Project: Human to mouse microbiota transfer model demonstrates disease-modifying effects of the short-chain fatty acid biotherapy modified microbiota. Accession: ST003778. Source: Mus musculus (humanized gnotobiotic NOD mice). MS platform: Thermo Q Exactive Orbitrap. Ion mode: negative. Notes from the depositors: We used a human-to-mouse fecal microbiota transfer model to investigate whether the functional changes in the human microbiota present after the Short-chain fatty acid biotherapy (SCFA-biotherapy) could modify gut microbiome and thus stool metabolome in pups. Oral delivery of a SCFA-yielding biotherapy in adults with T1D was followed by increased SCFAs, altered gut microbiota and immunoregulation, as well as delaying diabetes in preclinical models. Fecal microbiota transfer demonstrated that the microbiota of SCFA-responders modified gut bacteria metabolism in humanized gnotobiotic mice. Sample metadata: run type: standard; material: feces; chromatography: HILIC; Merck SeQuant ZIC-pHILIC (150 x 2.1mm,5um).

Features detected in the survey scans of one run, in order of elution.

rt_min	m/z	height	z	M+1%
3.35	349.130	4.9e4	-	-
3.35	307.228	4.0e4	-	-
3.35	371.112	3.6e4	-	-
3.35	96.960	3.6e4	-	-
3.35	267.156	3.4e4	-	-
3.35	242.176	3.3e4	-	-
3.37	267.143	1.1e5	-	-
3.37	98.967	1.1e5	-	-
3.37	717.482	8.9e4	1	34
3.37	166.040	8.0e4	-	-
3.37	267.233	6.8e4	-	-
3.37	411.104	3.5e4	-	-
3.39	132.057	1.4e5	-	-
3.39	121.052	1.2e5	-	-
3.39	131.036	1.0e5	-	-
3.39	91.022	8.7e4	-	-
3.39	407.115	7.8e4	-	-
3.39	167.038	6.6e4	-	-
3.39	369.206	6.5e4	-	-
3.39	321.173	5.3e4	-	-
3.39	263.129	4.2e4	-	-
3.39	403.264	3.1e4	-	-
3.40	254.221	8.9e4	-	-
3.40	277.144	5.3e4	-	-
3.42	249.150	7.4e4	-	-
3.42	371.065	3.8e4	-	-
3.43	209.085	9.1e4	-	-
3.43	258.242	3.5e4	-	-
3.43	298.189	3.4e4	-	-
3.43	237.112	3.0e4	-	-
3.45	299.259	7.2e4	-	-
3.45	283.231	6.7e4	-	-
3.45	407.222	5.3e4	-	-
3.45	309.280	3.5e4	-	-
3.47	278.221	8.1e4	-	-
3.47	715.471	5.7e4	-	-
3.47	536.293	3.9e4	-	-
3.47	284.251	3.7e4	-	-
3.47	145.979	3.6e4	-	-
3.48	242.220	1.0e5	-	-
3.48	239.201	8.2e4	-	-
3.48	255.197	8.0e4	-	-
3.48	130.931	5.2e4	-	-
3.48	229.935	4.5e4	-	-
3.48	246.942	3.9e4	-	-
3.48	373.044	3.4e4	-	-
3.48	281.141	3.3e4	-	-
3.50	225.185	1.4e5	-	-
3.50	91.022	1.2e5	-	-
3.50	160.969	3.8e4	-	-
3.50	329.883	3.7e4	-	-
3.50	158.944	3.5e4	-	-
3.50	140.966	3.3e4	-	-
3.50	718.757	3.3e4	-	-
3.50	260.929	3.2e4	-	-
3.51	269.212	1.3e5	-	-
3.51	315.075	9.6e4	-	-
3.51	293.211	8.3e4	-	-
3.51	248.080	7.9e4	-	-
3.51	333.220	7.4e4	-	-
3.51	279.124	6.8e4	-	-
3.51	277.181	5.5e4	-	-
3.51	117.056	3.8e4	-	-
3.51	256.251	3.4e4	-	-
3.53	297.047	1.3e5	-	-
3.53	195.139	1.0e5	-	-
3.53	295.182	9.6e4	-	-
3.53	377.158	7.5e4	-	-
3.53	212.835	4.5e4	-	-
3.53	315.058	3.8e4	-	-
3.53	229.180	3.3e4	-	-
3.53	268.068	3.2e4	-	-
3.54	271.228	7.7e4	-	-
3.54	255.285	6.8e4	-	-
3.54	241.144	4.5e4	-	-
3.54	241.181	4.1e4	-	-
3.54	251.201	4.1e4	-	-
3.54	257.139	4.0e4	-	-
3.54	372.222	3.9e4	-	-
3.54	170.102	3.3e4	-	-
3.56	97.041	1.3e5	-	-
3.56	173.083	1.3e5	-	-
3.56	113.036	1.1e5	-	-
3.56	187.062	9.9e4	-	-
3.56	98.025	7.4e4	-	-
3.56	138.031	6.3e4	-	-
3.56	252.073	4.8e4	-	-
3.56	185.082	4.4e4	-	-
3.56	143.082	3.4e4	-	-
3.56	309.206	3.2e4	-	-
3.56	129.031	2.9e4	-	-
3.57	130.041	1.1e5	-	-
3.57	105.046	7.7e4	-	-
3.57	222.113	4.8e4	-	-
3.57	355.150	3.4e4	-	-
3.59	378.134	5.0e4	-	-
3.59	192.116	5.0e4	-	-
3.59	356.171	4.4e4	-	-
3.59	380.281	4.3e4	-	-
3.59	283.247	4.3e4	-	-
3.59	124.001	4.2e4	-	-
3.59	313.181	4.2e4	-	-
3.59	451.361	3.7e4	-	-
3.59	339.217	3.6e4	-	-
3.61	383.175	3.7e4	-	-
3.62	197.155	7.5e4	-	-
3.62	421.122	3.0e4	-	-
3.64	249.092	6.8e4	-	-
3.64	267.160	3.1e4	-	-
3.65	220.179	8.5e4	-	-
3.65	227.165	6.1e4	-	-
3.65	229.935	3.3e4	-	-
3.65	170.101	3.3e4	-	-
3.65	215.165	3.3e4	-	-
3.65	410.825	3.1e4	-	-
3.65	103.015	3.1e4	-	-
3.67	303.233	1.4e5	-	-
3.67	302.220	9.7e4	-	-
3.67	167.020	9.6e4	-	-
3.67	413.197	8.4e4	1	31
3.67	280.264	4.8e4	-	-
3.67	742.499	4.5e4	-	-
3.67	385.167	3.9e4	-	-
3.67	269.139	3.8e4	-	-
3.68	187.134	5.6e4	-	-
3.68	304.237	5.3e4	-	-
3.68	315.197	5.0e4	-	-
3.68	536.293	4.8e4	-	-
3.68	249.186	4.3e4	-	-
3.70	183.139	1.0e5	-	-
3.70	301.072	7.4e4	-	-
3.70	251.165	5.8e4	-	-
3.70	147.051	3.9e4	-	-
3.70	279.217	3.3e4	-	-
3.70	331.119	2.9e4	-	-
3.70	118.952	2.9e4	-	-
3.72	207.139	4.0e4	-	-
3.72	516.791	3.1e4	-	-
3.73	107.036	1.1e5	-	-
3.73	317.212	5.2e4	-	-
3.73	233.103	2.9e4	-	-
3.75	215.129	5.1e4	-	-
3.75	234.158	5.0e4	-	-
3.75	269.176	4.1e4	-	-
3.75	179.057	3.7e4	-	-
3.75	246.930	3.2e4	-	-
3.76	714.475	8.7e4	-	-
3.76	209.155	5.3e4	-	-
3.76	334.876	3.7e4	-	-
3.76	229.144	3.5e4	-	-
3.78	157.105	8.5e4	-	-
3.78	299.026	8.3e4	-	-
3.78	788.542	7.7e4	-	-
3.78	213.150	6.7e4	-	-
3.78	314.197	4.4e4	-	-
3.78	147.039	4.0e4	-	-
3.78	495.323	3.7e4	-	-
3.78	324.218	3.6e4	-	-
3.79	253.144	1.3e5	-	-
3.79	145.984	6.8e4	-	-
3.79	282.911	4.4e4	-	-
3.79	171.132	3.8e4	-	-
3.79	140.934	3.1e4	-	-
3.81	313.909	7.5e4	-	-
3.81	188.930	3.9e4	-	-
3.81	241.039	3.4e4	-	-
3.81	85.029	3.4e4	-	-
3.81	426.860	3.1e4	-	-
3.83	490.306	7.5e4	-	-
3.83	212.075	6.7e4	-	-
3.83	789.545	3.6e4	-	-
3.83	235.133	3.1e4	-	-
3.84	483.946	4.9e4	-	-
3.84	158.944	4.7e4	-	-
3.84	261.150	3.9e4	-	-
3.84	495.291	3.5e4	-	-
3.86	237.110	3.9e4	-	-
3.86	120.053	3.9e4	-	-
3.87	227.185	8.8e4	-	-
3.87	313.238	6.6e4	-	-
3.87	296.186	3.3e4	-	-
3.89	257.154	1.2e5	-	-
3.89	395.855	4.0e4	-	-
3.89	198.186	3.6e4	-	-
3.90	132.057	1.2e5	-	-
3.90	91.030	1.0e5	-	-
3.90	92.025	9.7e4	-	-
3.90	134.036	6.1e4	-	-
3.90	110.036	6.1e4	-	-
3.90	367.881	5.9e4	-	-
3.90	215.165	5.1e4	-	-
3.90	223.134	4.5e4	-	-
3.90	105.046	4.1e4	-	-
3.90	191.108	3.3e4	-	-
3.90	333.207	3.1e4	-	-
3.92	198.059	7.8e4	-	-
3.92	537.287	6.0e4	-	-
3.92	251.093	4.4e4	-	-
3.92	248.973	3.7e4	-	-
3.93	157.149	1.2e5	-	-
